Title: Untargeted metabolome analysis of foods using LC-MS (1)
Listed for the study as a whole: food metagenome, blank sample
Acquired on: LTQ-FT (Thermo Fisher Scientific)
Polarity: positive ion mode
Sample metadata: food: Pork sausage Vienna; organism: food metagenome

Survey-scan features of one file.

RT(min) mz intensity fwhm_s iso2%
84.45 527.071 2.4e4 26 -
84.45 450.221 2.3e4 42 -
84.45 623.245 2.2e4 22 -
84.45 312.145 2.0e4 14 -
84.45 623.357 1.9e4 20 -
84.45 460.334 1.9e4 12 -
84.45 623.362 1.5e4 36 -
84.45 312.174 1.5e4 28 -
84.47 894.434 5.8e4 23 -
84.47 610.564 5.8e4 37 -
84.47 797.849 5.6e4 14 -
84.47 313.153 5.3e4 15 -
84.47 690.496 5.3e4 12 -
84.47 613.776 5.1e4 10 -
84.47 1353.989 4.7e4 31 -
84.47 611.602 3.8e4 24 -
84.47 480.169 3.4e4 30 -
84.47 953.440 3.3e4 22 -
84.47 1380.942 3.1e4 8 -
84.47 1024.362 3.0e4 15 -
84.47 449.940 2.8e4 26 -
84.47 539.596 2.3e4 15 -
84.47 752.555 2.2e4 32 -
84.47 558.580 2.0e4 21 -
84.47 124.665 1.9e4 23 -
84.50 227.070 8.1e4 14 -
84.50 815.462 6.7e4 17 -
84.50 839.160 6.4e4 31 -
84.50 464.313 4.3e4 17 -
84.50 868.418 3.8e4 16 -
84.50 583.281 3.1e4 33 -
84.50 745.537 2.9e4 33 -
84.50 749.420 2.9e4 35 -
84.50 451.068 2.7e4 28 -
84.50 449.378 1.9e4 31 -
84.50 312.143 1.8e4 16 -
84.50 646.277 1.7e4 33 -
84.50 973.425 1.6e4 27 -
84.50 124.663 1.5e4 17 -
84.53 518.835 5.7e4 33 -
84.53 966.116 5.6e4 40 -
84.53 483.720 5.1e4 35 -
84.53 519.585 5.0e4 20 -
84.53 751.768 5.0e4 38 -
84.53 483.070 4.8e4 33 -
84.53 479.849 4.3e4 38 -
84.53 482.099 4.3e4 31 -
84.53 561.632 3.6e4 42 -
84.53 623.337 3.4e4 26 -
84.53 750.984 3.1e4 37 -
84.53 957.121 3.1e4 33 -
84.53 894.418 2.6e4 12 -
84.53 448.258 2.5e4 44 -
84.53 517.343 2.4e4 40 -
84.53 480.811 2.3e4 37 -
84.53 520.964 2.2e4 42 -
84.53 958.396 2.1e4 24 -
84.53 124.664 2.0e4 17 -
84.53 623.402 1.5e4 24 -
84.53 623.368 1.5e4 30 -
84.56 661.268 8.0e4 22 -
84.56 895.437 4.4e4 20 -
84.56 450.503 4.0e4 39 -
84.56 613.791 3.9e4 15 -
84.56 227.069 3.6e4 14 -
84.56 552.414 2.3e4 10 -
84.56 764.241 2.2e4 22 -
84.56 314.161 2.2e4 35 -
84.56 623.425 1.5e4 20 -
84.56 623.255 1.5e4 37 -
84.59 375.168 6.1e4 15 -
84.59 313.153 5.2e4 13 -
84.59 642.284 2.5e4 23 -
84.59 424.937 2.1e4 8 -
84.59 312.144 1.5e4 14 -
84.62 426.222 5.7e4 18 -
84.62 639.307 3.5e4 22 -
84.62 645.274 3.0e4 40 -
84.62 638.104 2.4e4 15 -
84.62 645.253 2.0e4 21 -
84.62 1018.418 2.0e4 26 -
84.62 312.171 1.8e4 30 -
84.65 227.070 6.4e4 9 -
84.65 972.421 2.5e4 33 -
84.65 668.368 2.5e4 7 -
84.65 312.173 1.6e4 28 -
84.67 736.361 4.4e4 14 -
84.67 654.354 2.5e4 16 -
84.67 413.243 1.7e4 9 -
84.67 624.344 1.5e4 33 -
84.70 311.651 2.7e4 8 -
84.70 1019.421 1.9e4 21 -
84.70 502.196 1.6e4 15 -
84.73 661.269 5.0e4 11 -
84.73 429.371 2.9e4 9 -
84.73 394.593 2.0e4 18 -
84.73 627.322 1.9e4 18 -
84.75 314.175 7.7e4 20 -
84.75 375.168 3.7e4 13 -
84.75 613.806 2.5e4 13 -
84.75 1319.540 2.2e4 16 75
84.75 424.948 1.8e4 11 -
84.75 552.427 1.4e4 25 -
84.77 737.375 5.1e4 26 -
84.77 739.527 3.7e4 16 -
84.77 428.356 2.7e4 21 -
84.77 334.141 2.4e4 13 -
84.80 637.328 2.0e4 19 -
84.80 1010.647 1.5e4 10 -
84.83 957.404 2.5e4 43 -
84.83 425.214 2.4e4 12 -
84.86 1267.598 2.9e4 13 -
84.89 428.365 4.8e4 15 -
84.89 971.708 1.5e4 14 -
84.92 855.741 1.7e4 13 -
84.94 690.529 1.6e4 12 -
85.00 597.296 4.6e4 48 -
85.00 428.366 3.5e4 15 -
85.03 498.415 1.9e4 34 -
85.06 546.346 2.5e4 17 -
85.09 544.327 3.0e4 37 -
85.14 314.175 3.2e4 14 -
85.14 1087.672 1.5e4 34 -
85.17 357.169 3.0e4 21 -
85.17 327.159 2.0e4 17 -
85.20 528.308 6.2e4 22 -
85.22 504.308 8.9e4 26 -
85.25 286.144 4.0e4 55 -
85.25 998.647 3.2e4 19 -
85.25 602.322 1.6e4 22 -
85.34 593.262 2.3e4 19 -
85.40 314.175 2.4e4 14 -
85.43 570.282 1.8e4 33 -
85.48 1024.662 2.1e4 17 -
85.54 313.237 3.4e4 19 -
85.60 611.311 3.5e4 29 -
85.60 313.163 3.2e4 8 -
85.60 670.321 1.6e4 9 -
85.63 326.169 2.3e4 10 -
85.63 314.175 1.6e4 14 -
85.66 673.325 1.7e4 17 -
85.68 439.234 6.5e4 27 -
85.68 907.578 2.4e4 14 -
85.68 454.380 1.8e4 32 -
85.68 673.322 1.8e4 15 -
85.77 568.340 3.7e4 35 -
85.77 670.324 3.2e4 20 -
85.77 428.373 1.6e4 17 -
85.80 882.433 2.0e4 17 -
85.80 456.396 1.9e4 27 -
85.85 583.280 4.0e4 28 -
85.88 973.626 3.0e4 20 -
85.96 286.144 3.8e4 31 -
85.96 1024.663 2.3e4 17 -
85.96 313.163 2.1e4 16 -
85.99 684.339 4.1e4 19 -
85.99 654.362 1.7e4 15 -
86.02 317.193 2.5e4 7 -
86.05 641.359 2.6e4 16 -
86.08 639.342 2.3e4 19 -
86.08 462.298 1.9e4 31 -
86.11 441.250 2.1e4 12 -
86.11 328.185 1.8e4 16 -
86.13 1090.613 3.0e4 18 26
86.13 633.399 1.8e4 36 -
86.13 314.175 1.5e4 24 -
86.19 442.389 2.8e4 7 -
86.19 643.354 2.7e4 16 -
86.22 546.282 7.3e4 36 -
86.22 318.197 5.1e4 12 -
86.26 481.311 3.6e4 16 -
86.26 286.144 3.2e4 10 -
86.26 690.507 2.1e4 12 -
86.29 634.381 3.7e4 13 -
86.29 317.188 2.5e4 11 -
86.29 601.327 2.1e4 41 -
86.29 613.776 1.9e4 16 -
86.29 394.577 1.5e4 9 -
86.29 516.724 1.5e4 27 -
86.31 316.180 4.1e4 16 -
86.31 615.789 2.9e4 29 -
86.31 480.490 2.3e4 34 -
86.31 520.315 2.2e4 27 -
86.31 394.590 1.8e4 22 -
86.31 424.944 1.4e4 27 -
86.34 690.527 2.7e4 15 -
86.34 450.503 2.6e4 29 -
86.34 564.716 2.3e4 31 -
86.34 1110.589 2.1e4 13 -
86.34 1381.006 2.0e4 20 -
86.34 519.960 2.0e4 31 -
86.34 361.248 1.8e4 14 -
86.34 451.068 1.7e4 23 -
86.37 843.093 9.0e4 33 -
86.37 273.242 8.2e4 31 -
86.37 1120.607 5.9e4 34 -
86.37 959.674 5.8e4 34 -
86.37 327.159 5.7e4 23 -
86.37 1124.107 5.3e4 34 -
86.37 1125.866 4.2e4 27 -
